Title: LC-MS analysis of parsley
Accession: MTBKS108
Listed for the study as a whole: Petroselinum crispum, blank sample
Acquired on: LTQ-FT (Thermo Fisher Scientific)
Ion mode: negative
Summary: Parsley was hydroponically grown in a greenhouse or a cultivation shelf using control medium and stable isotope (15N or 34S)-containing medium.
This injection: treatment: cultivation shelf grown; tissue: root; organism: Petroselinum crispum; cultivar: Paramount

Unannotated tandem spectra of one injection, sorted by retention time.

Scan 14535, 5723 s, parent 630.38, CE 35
mass=613.08, height=24
mass=612.39, height=77
mass=611.35, height=20
mass=594.30, height=52
mass=592.35, height=24
mass=584.49, height=58
mass=368.37, height=61
mass=279.32, height=999

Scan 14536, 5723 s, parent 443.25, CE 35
mass=427.77, height=103
mass=425.28, height=673
mass=407.22, height=561
mass=399.24, height=398
mass=398.24, height=129
mass=397.26, height=286
mass=389.55, height=563
mass=388.84, height=134
mass=387.35, height=999
mass=381.19, height=114
mass=369.36, height=189
mass=353.38, height=662
mass=327.03, height=110
mass=324.37, height=129
mass=314.56, height=109
mass=305.19, height=270
mass=292.96, height=254
mass=291.40, height=248
mass=277.22, height=194
mass=261.27, height=167
mass=195.17, height=122
mass=193.13, height=143

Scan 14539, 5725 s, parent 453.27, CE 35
mass=435.06, height=58
mass=407.35, height=999

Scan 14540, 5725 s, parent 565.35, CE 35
mass=552.89, height=29
mass=551.30, height=22
mass=548.49, height=48
mass=547.33, height=35
mass=520.27, height=21
mass=506.47, height=999
mass=505.87, height=59
mass=492.59, height=24

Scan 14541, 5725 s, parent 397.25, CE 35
mass=380.22, height=70
mass=379.25, height=999
mass=375.04, height=58
mass=361.20, height=133
mass=359.25, height=65
mass=356.24, height=60
mass=355.41, height=304
mass=354.38, height=41
mass=353.13, height=260
mass=351.33, height=139
mass=345.38, height=79
mass=343.36, height=481
mass=339.46, height=59
mass=335.38, height=100
mass=329.09, height=90
mass=325.46, height=174
mass=323.18, height=62
mass=259.43, height=45
mass=255.31, height=48
mass=251.29, height=55
mass=245.03, height=53
mass=225.03, height=42

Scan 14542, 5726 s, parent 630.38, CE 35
mass=611.86, height=62
mass=609.80, height=38
mass=476.37, height=42
mass=368.15, height=29
mass=357.23, height=23
mass=279.36, height=999

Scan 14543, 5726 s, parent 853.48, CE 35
mass=835.35, height=362
mass=817.74, height=235
mass=816.62, height=272
mass=810.48, height=767
mass=809.20, height=879
mass=807.28, height=999
mass=805.57, height=319
mass=801.54, height=198
mass=781.81, height=630
mass=731.82, height=203
mass=700.16, height=148
mass=699.30, height=214
mass=668.18, height=403
mass=666.81, height=282
mass=650.20, height=235
mass=577.29, height=214
mass=549.56, height=284
mass=504.57, height=422
mass=437.72, height=210
mass=397.31, height=261
mass=331.41, height=212
mass=259.89, height=192

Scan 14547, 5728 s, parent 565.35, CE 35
mass=549.07, height=20
mass=548.21, height=30
mass=520.59, height=43
mass=519.85, height=30
mass=506.34, height=999
mass=281.35, height=44

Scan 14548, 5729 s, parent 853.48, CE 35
mass=836.42, height=112
mass=835.41, height=912
mass=834.34, height=316
mass=815.39, height=124
mass=810.17, height=292
mass=809.26, height=197
mass=808.55, height=147
mass=807.59, height=999
mass=806.64, height=882
mass=791.87, height=657
mass=770.17, height=219
mass=761.89, height=204
mass=733.28, height=270
mass=680.04, height=111
mass=610.36, height=180
mass=609.30, height=421
mass=551.04, height=114
mass=543.86, height=132
mass=533.39, height=155
mass=522.03, height=262
mass=434.29, height=249
mass=343.90, height=277

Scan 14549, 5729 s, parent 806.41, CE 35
mass=788.18, height=274
mass=777.64, height=66
mass=771.87, height=56
mass=762.43, height=999
mass=760.50, height=429
mass=759.51, height=883
mass=758.79, height=94
mass=754.74, height=45
mass=745.74, height=54
mass=744.61, height=46
mass=740.53, height=57
mass=728.54, height=547
mass=724.60, height=52
mass=710.61, height=178
mass=692.41, height=101
mass=653.40, height=88
mass=648.48, height=79
mass=595.81, height=46
mass=554.37, height=49
mass=510.68, height=68
mass=500.42, height=80
mass=458.64, height=68

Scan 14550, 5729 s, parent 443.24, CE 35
mass=443.07, height=99
mass=425.27, height=591
mass=413.55, height=128
mass=407.50, height=233
mass=406.39, height=85
mass=405.46, height=119
mass=399.26, height=273
mass=398.62, height=288
mass=397.39, height=370
mass=389.50, height=106
mass=388.27, height=109
mass=387.36, height=999
mass=381.46, height=223
mass=369.55, height=360
mass=353.40, height=184
mass=351.35, height=101
mass=337.40, height=191
mass=328.44, height=102
mass=293.12, height=447
mass=261.14, height=423
mass=259.13, height=146
mass=255.31, height=110

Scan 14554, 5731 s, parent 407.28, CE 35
mass=389.34, height=999
mass=343.30, height=73
mass=329.40, height=23

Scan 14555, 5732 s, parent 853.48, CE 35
mass=835.38, height=100
mass=821.60, height=137
mass=816.33, height=79
mass=809.62, height=406
mass=808.52, height=346
mass=807.41, height=999
mass=806.79, height=432
mass=801.92, height=68
mass=772.33, height=129
mass=769.02, height=119
mass=729.45, height=80
mass=714.35, height=99
mass=703.04, height=170
mass=692.34, height=188
mass=683.43, height=99
mass=667.55, height=176
mass=573.42, height=292
mass=539.42, height=86
mass=523.18, height=169
mass=470.62, height=72
mass=465.90, height=75
mass=417.40, height=87

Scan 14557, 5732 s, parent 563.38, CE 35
mass=548.79, height=70
mass=522.52, height=30
mass=521.27, height=30
mass=520.58, height=33
mass=506.35, height=999
mass=435.37, height=31
mass=365.67, height=27
mass=271.07, height=23

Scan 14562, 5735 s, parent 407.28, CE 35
mass=389.35, height=999
mass=343.38, height=72
mass=329.33, height=27

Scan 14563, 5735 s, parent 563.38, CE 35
mass=517.03, height=48
mass=443.23, height=45
mass=432.30, height=75
mass=431.22, height=167
mass=425.54, height=61
mass=413.27, height=32
mass=270.21, height=99
mass=269.14, height=999
mass=255.37, height=24

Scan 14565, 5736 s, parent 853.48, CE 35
mass=836.56, height=94
mass=835.66, height=112
mass=817.75, height=108
mass=816.76, height=42
mass=811.98, height=64
mass=810.32, height=649
mass=808.74, height=963
mass=808.02, height=999
mass=760.69, height=91
mass=758.60, height=70
mass=743.45, height=105
mass=671.82, height=58
mass=668.21, height=62
mass=658.72, height=187
mass=600.53, height=55
mass=598.00, height=134
mass=571.72, height=63
mass=524.46, height=148
mass=478.39, height=159
mass=463.26, height=121
mass=442.22, height=59
mass=384.78, height=49

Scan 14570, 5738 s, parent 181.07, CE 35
mass=163.06, height=999
mass=160.94, height=105
mass=148.96, height=102
mass=142.98, height=119
mass=131.01, height=143
mass=125.04, height=24
mass=118.90, height=407
mass=114.96, height=50
mass=112.97, height=101
mass=100.99, height=477
mass=88.97, height=354
mass=86.91, height=32
mass=84.90, height=43
mass=72.90, height=33
mass=70.93, height=63
mass=58.93, height=58

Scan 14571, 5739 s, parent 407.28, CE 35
mass=389.38, height=999
mass=343.41, height=75
mass=329.35, height=24

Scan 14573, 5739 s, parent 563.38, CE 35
mass=517.55, height=25
mass=516.87, height=121
mass=443.35, height=53
mass=432.10, height=33
mass=431.27, height=169
mass=425.53, height=65
mass=413.29, height=34
mass=369.00, height=21
mass=311.21, height=28
mass=270.16, height=89
mass=269.06, height=999

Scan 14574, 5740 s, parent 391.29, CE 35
mass=375.25, height=44
mass=374.36, height=101
mass=373.33, height=862
mass=372.42, height=56
mass=363.30, height=37
mass=347.49, height=86
mass=345.94, height=31
mass=345.23, height=999
mass=337.22, height=57
mass=327.31, height=182
mass=304.61, height=25

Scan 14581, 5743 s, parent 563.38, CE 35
mass=545.36, height=24
mass=517.25, height=122
mass=489.38, height=20
mass=443.33, height=140
mass=432.30, height=34
mass=431.21, height=271
mass=425.23, height=67
mass=413.14, height=79
mass=409.57, height=34
mass=311.10, height=30
mass=293.20, height=45
mass=270.13, height=88
mass=269.16, height=999

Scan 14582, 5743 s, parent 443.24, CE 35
mass=426.42, height=121
mass=425.38, height=999
mass=413.29, height=163
mass=407.17, height=569
mass=399.44, height=476
mass=397.26, height=160
mass=389.48, height=142
mass=387.40, height=886
mass=385.79, height=122
mass=384.96, height=132
mass=371.01, height=109
mass=369.35, height=611
mass=355.26, height=97
mass=353.36, height=396
mass=351.45, height=154
mass=337.23, height=176
mass=294.11, height=101
mass=292.99, height=545
mass=291.22, height=578
mass=280.33, height=168
mass=261.17, height=161
mass=253.34, height=100

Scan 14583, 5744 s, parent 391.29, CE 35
mass=376.24, height=22
mass=375.30, height=100
mass=373.42, height=844
mass=372.73, height=94
mass=371.46, height=50
mass=363.33, height=22
mass=355.35, height=24
mass=349.07, height=29
mass=346.99, height=23
mass=345.34, height=999
mass=337.22, height=76
mass=329.19, height=33
mass=327.44, height=265
mass=316.32, height=29
mass=311.31, height=34
mass=255.50, height=28

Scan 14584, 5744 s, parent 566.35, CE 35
mass=566.05, height=24
mass=548.46, height=68
mass=538.13, height=33
mass=530.36, height=41
mass=522.54, height=24
mass=519.41, height=25
mass=506.52, height=999
mass=505.88, height=119
mass=504.17, height=24
mass=498.65, height=22
mass=494.85, height=21
mass=482.56, height=27
mass=481.85, height=26
mass=479.48, height=28
mass=314.01, height=33
mass=297.36, height=25
mass=269.09, height=27

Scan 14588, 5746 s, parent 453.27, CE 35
mass=435.09, height=47
mass=407.35, height=999

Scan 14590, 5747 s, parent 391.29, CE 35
mass=375.17, height=75
mass=374.30, height=136
mass=373.33, height=788
mass=372.71, height=32
mass=371.66, height=40
mass=363.44, height=49
mass=355.32, height=21
mass=353.31, height=39
mass=347.52, height=70
mass=345.25, height=999
mass=339.41, height=31
mass=337.25, height=94
mass=327.45, height=95
mass=301.11, height=27
mass=260.41, height=24
mass=161.09, height=20

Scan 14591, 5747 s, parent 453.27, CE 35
mass=436.22, height=58
mass=408.34, height=999
mass=407.43, height=182

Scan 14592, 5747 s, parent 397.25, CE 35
mass=380.99, height=35
mass=380.19, height=112
mass=379.19, height=176
mass=377.23, height=45
mass=369.29, height=45
mass=359.20, height=53
mass=355.21, height=64
mass=354.14, height=151
mass=353.30, height=300
mass=352.26, height=68
mass=351.26, height=54
mass=350.36, height=70
mass=343.27, height=999
mass=341.28, height=37
mass=338.85, height=120
mass=335.51, height=45
mass=325.31, height=440
mass=317.82, height=42
mass=313.14, height=121
mass=293.10, height=75
mass=269.16, height=47
mass=230.12, height=54

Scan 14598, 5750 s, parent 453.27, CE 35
mass=434.94, height=44
mass=407.38, height=999

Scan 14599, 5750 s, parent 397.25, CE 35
mass=391.27, height=98
mass=380.07, height=382
mass=379.17, height=999
mass=371.82, height=73
mass=369.57, height=241
mass=363.18, height=110
mass=355.07, height=88
mass=354.07, height=62
mass=353.22, height=278
mass=351.46, height=253
mass=343.30, height=899
mass=339.45, height=81
mass=329.20, height=266
mass=325.50, height=399
mass=323.19, height=146
mass=315.17, height=70
mass=313.13, height=90
mass=309.39, height=133
mass=305.12, height=98
mass=303.44, height=102
mass=267.52, height=215
mass=259.62, height=100

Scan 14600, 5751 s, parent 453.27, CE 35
mass=436.16, height=32
mass=408.29, height=999

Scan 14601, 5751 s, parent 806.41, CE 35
mass=806.37, height=21
mass=788.59, height=171
mass=787.49, height=59
mass=762.46, height=999
mass=760.48, height=175
mass=759.48, height=316
mass=728.43, height=622
mass=710.54, height=54
mass=706.01, height=24
mass=684.72, height=67
mass=666.47, height=71
mass=654.31, height=22
mass=635.84, height=25
mass=609.62, height=33
mass=518.34, height=30
mass=513.75, height=45
mass=473.78, height=23

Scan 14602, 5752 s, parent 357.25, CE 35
mass=341.38, height=98
mass=339.24, height=999
mass=323.31, height=28
mass=315.45, height=21
mass=310.90, height=34
mass=299.09, height=25
mass=297.19, height=50
mass=285.29, height=39
mass=269.43, height=23
mass=259.29, height=27
mass=257.30, height=48
mass=243.44, height=27
mass=229.04, height=35
mass=203.19, height=20
mass=201.05, height=21
mass=186.98, height=21
mass=171.23, height=26

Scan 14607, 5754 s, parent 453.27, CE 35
mass=435.13, height=52
mass=407.34, height=999

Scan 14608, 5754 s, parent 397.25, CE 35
mass=397.47, height=32
mass=381.67, height=107
mass=379.94, height=262
mass=379.22, height=469
mass=369.35, height=56
mass=363.45, height=49
mass=361.39, height=110
mass=356.17, height=92
mass=353.24, height=373
mass=343.37, height=999
mass=339.31, height=58
mass=337.27, height=43
mass=335.56, height=250
mass=327.39, height=31
mass=325.25, height=397
mass=313.22, height=167
mass=311.53, height=79
mass=310.14, height=30
mass=287.70, height=68
mass=287.04, height=86
mass=205.95, height=31
mass=151.00, height=51

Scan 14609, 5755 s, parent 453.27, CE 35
mass=436.17, height=43
mass=408.29, height=999

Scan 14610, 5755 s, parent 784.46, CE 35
mass=766.73, height=56
mass=757.58, height=25
mass=748.56, height=238
mass=740.53, height=35
mass=724.78, height=51
mass=457.04, height=33
mass=454.20, height=999
mass=439.29, height=77
mass=436.34, height=21
mass=404.13, height=25

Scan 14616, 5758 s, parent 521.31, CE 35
mass=506.53, height=21
mass=504.75, height=35
mass=503.45, height=76
mass=502.47, height=31
mass=479.41, height=22
mass=467.38, height=120
mass=447.41, height=999
mass=429.46, height=591
mass=415.31, height=30
mass=361.31, height=105
mass=175.04, height=31

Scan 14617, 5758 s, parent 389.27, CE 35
mass=373.45, height=109
mass=372.42, height=129
mass=371.35, height=999
mass=370.75, height=51

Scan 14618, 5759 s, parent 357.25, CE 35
mass=341.27, height=103
mass=339.33, height=999
mass=323.32, height=45
mass=321.25, height=40
mass=315.18, height=44
mass=313.29, height=73
mass=299.45, height=57
mass=297.37, height=21
mass=287.38, height=25
mass=285.25, height=77
mass=273.33, height=26
mass=271.26, height=46
mass=259.26, height=26
mass=257.25, height=84
mass=255.31, height=29
mass=243.18, height=61
mass=229.06, height=43
mass=215.31, height=32
mass=201.09, height=31
mass=187.09, height=44
mass=173.11, height=22

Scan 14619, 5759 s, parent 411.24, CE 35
mass=395.49, height=74
mass=394.73, height=108
mass=393.33, height=312
mass=392.39, height=281
mass=390.51, height=242
mass=383.25, height=43
mass=375.10, height=41
mass=367.29, height=301
mass=365.45, height=73
mass=364.62, height=73
mass=357.28, height=256
mass=353.61, height=69
mass=352.60, height=44
mass=349.36, height=150
mass=339.42, height=999
mass=337.44, height=58
mass=305.36, height=66
mass=281.17, height=187
mass=271.59, height=49
mass=254.75, height=40
mass=241.32, height=38
mass=173.05, height=95

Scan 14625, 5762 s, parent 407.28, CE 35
mass=389.33, height=999
mass=343.41, height=111
mass=329.41, height=30

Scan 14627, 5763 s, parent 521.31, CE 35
mass=503.39, height=105
mass=502.38, height=38
mass=467.34, height=84
mass=447.41, height=999
mass=429.39, height=565
mass=361.42, height=165
mass=175.04, height=22

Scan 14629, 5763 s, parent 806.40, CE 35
mass=806.57, height=67
mass=796.80, height=26
mass=788.38, height=232
mass=777.42, height=25
mass=762.48, height=999
mass=760.49, height=144
mass=759.50, height=327
mass=744.50, height=44
mass=743.60, height=58
mass=728.56, height=417
mass=710.65, height=69
mass=692.61, height=30
mass=685.17, height=21
mass=684.37, height=37
mass=666.58, height=53
mass=653.46, height=20
mass=637.59, height=46
mass=584.34, height=25
mass=554.58, height=23
mass=509.75, height=21
mass=499.49, height=28
mass=481.46, height=20

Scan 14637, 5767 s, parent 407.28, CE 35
mass=389.36, height=999
mass=343.32, height=95
mass=329.43, height=27

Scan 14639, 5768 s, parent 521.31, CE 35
mass=503.49, height=68
mass=502.72, height=56
mass=467.35, height=64
mass=447.46, height=999
mass=429.43, height=549
mass=415.42, height=22
mass=361.37, height=122
mass=266.08, height=26
mass=174.97, height=54

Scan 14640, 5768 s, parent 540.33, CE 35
mass=522.95, height=49
mass=522.05, height=26
mass=496.65, height=37
mass=494.51, height=141
mass=480.46, height=999
mass=478.82, height=23
mass=412.47, height=32

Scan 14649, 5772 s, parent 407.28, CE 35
mass=389.39, height=999
mass=343.42, height=83
mass=329.45, height=31

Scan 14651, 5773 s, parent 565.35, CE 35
mass=550.16, height=135
mass=547.42, height=999
mass=537.81, height=220
mass=521.35, height=885
mass=519.43, height=669
mass=518.47, height=122
mass=511.52, height=111
mass=503.69, height=328
mass=491.60, height=105
mass=485.57, height=300
mass=463.29, height=100
mass=444.45, height=300
mass=433.21, height=180
mass=413.44, height=185
mass=353.15, height=101
mass=341.25, height=107
mass=335.53, height=166
mass=285.02, height=94
mass=272.33, height=107
mass=271.21, height=379
mass=270.21, height=303
mass=269.15, height=737

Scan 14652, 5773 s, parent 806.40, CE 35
mass=788.67, height=73
mass=788.02, height=108
mass=770.38, height=22
mass=762.47, height=999
mass=760.48, height=104
mass=759.40, height=465
mass=758.04, height=21
mass=741.54, height=21
mass=738.49, height=25
mass=728.57, height=573
mass=710.46, height=97
mass=686.24, height=25
mass=684.76, height=23
mass=666.28, height=86
mass=566.44, height=21
mass=500.67, height=27
mass=483.64, height=31
mass=481.73, height=29
mass=403.55, height=35
mass=306.07, height=27

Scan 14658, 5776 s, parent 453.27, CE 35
mass=435.01, height=63
mass=407.42, height=999

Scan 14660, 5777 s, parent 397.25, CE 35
mass=388.89, height=79
mass=383.09, height=52
mass=379.90, height=250
mass=379.08, height=445
mass=369.21, height=47
mass=367.46, height=115
mass=361.21, height=73
mass=355.62, height=65
mass=353.16, height=447
mass=351.47, height=48
mass=343.30, height=999
mass=337.35, height=66
mass=325.39, height=297
mass=323.04, height=87
mass=284.25, height=145
mass=267.30, height=157
mass=255.28, height=67
mass=251.18, height=61
mass=247.23, height=56
mass=188.89, height=89
mass=185.08, height=49
mass=131.17, height=72

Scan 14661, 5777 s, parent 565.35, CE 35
mass=565.34, height=276
mass=547.43, height=963
mass=521.26, height=232
mass=519.51, height=999
mass=518.86, height=216
mass=512.99, height=179
mass=508.68, height=121
mass=503.78, height=121
mass=503.15, height=105
mass=497.74, height=174
mass=463.29, height=96
mass=444.37, height=125
mass=441.13, height=178
mass=433.16, height=155
mass=395.46, height=119
mass=393.33, height=121
mass=347.58, height=156
mass=277.26, height=104
mass=272.16, height=177
mass=271.13, height=197
mass=270.20, height=315
mass=269.26, height=386

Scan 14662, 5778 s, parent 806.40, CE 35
mass=790.68, height=28
mass=788.37, height=174
mass=774.31, height=31
mass=762.41, height=999
mass=760.29, height=74
mass=759.43, height=401
mass=754.37, height=33
mass=744.47, height=40
mass=728.46, height=481
mass=720.33, height=22
mass=710.42, height=95
mass=692.42, height=52
mass=666.66, height=40
mass=623.80, height=25
mass=584.34, height=27
mass=500.55, height=24
mass=464.52, height=25

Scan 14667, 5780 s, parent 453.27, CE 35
mass=435.13, height=57
mass=407.43, height=999

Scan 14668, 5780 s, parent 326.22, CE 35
mass=311.05, height=34
mass=309.53, height=21
mass=307.81, height=51
mass=298.36, height=102
mass=282.35, height=23
mass=280.57, height=26
mass=258.23, height=73
mass=257.21, height=521
mass=242.09, height=421
mass=239.22, height=33
mass=205.28, height=20
mass=204.10, height=41
mass=189.13, height=283
mass=184.19, height=26
mass=183.05, height=43
mass=175.09, height=81
mass=174.06, height=314
mass=160.00, height=27
mass=135.03, height=999
mass=131.03, height=22
mass=106.98, height=30

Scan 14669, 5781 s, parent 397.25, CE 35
mass=396.91, height=44
mass=379.97, height=109
mass=379.07, height=269
mass=377.24, height=250
mass=370.64, height=66
mass=361.08, height=98
mass=359.16, height=161
mass=353.24, height=263
mass=351.96, height=110
mass=350.87, height=107
mass=349.19, height=93
mass=343.31, height=999
mass=341.42, height=39
mass=327.16, height=44
mass=325.43, height=109
mass=303.47, height=44
mass=300.27, height=55
mass=265.22, height=47
mass=251.03, height=68
mass=203.05, height=104
mass=198.98, height=90
mass=194.88, height=65

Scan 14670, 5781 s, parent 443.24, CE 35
mass=425.30, height=736
mass=413.29, height=361
mass=407.40, height=481
mass=399.72, height=334
mass=399.05, height=298
mass=397.20, height=400
mass=389.54, height=444
mass=388.38, height=431
mass=387.40, height=999
mass=380.85, height=182
mass=379.49, height=94
mass=375.45, height=135
mass=371.38, height=267
mass=355.27, height=172
mass=353.38, height=681
mass=339.43, height=102
mass=335.26, height=124
mass=311.16, height=180
mass=307.36, height=144
mass=293.10, height=682
mass=285.48, height=330
mass=271.56, height=151

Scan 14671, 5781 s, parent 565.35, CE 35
mass=565.10, height=135
mass=547.53, height=218
mass=546.92, height=317
mass=533.70, height=200
mass=529.60, height=165
mass=528.52, height=150
mass=527.33, height=212
mass=521.41, height=999
mass=519.58, height=860
mass=511.18, height=320
mass=505.60, height=470
mass=503.60, height=178
mass=500.26, height=159
mass=473.41, height=262
mass=469.40, height=377
mass=437.28, height=135
mass=425.57, height=134
mass=419.57, height=254
mass=383.47, height=291
mass=271.08, height=933
mass=270.22, height=299
mass=269.24, height=432
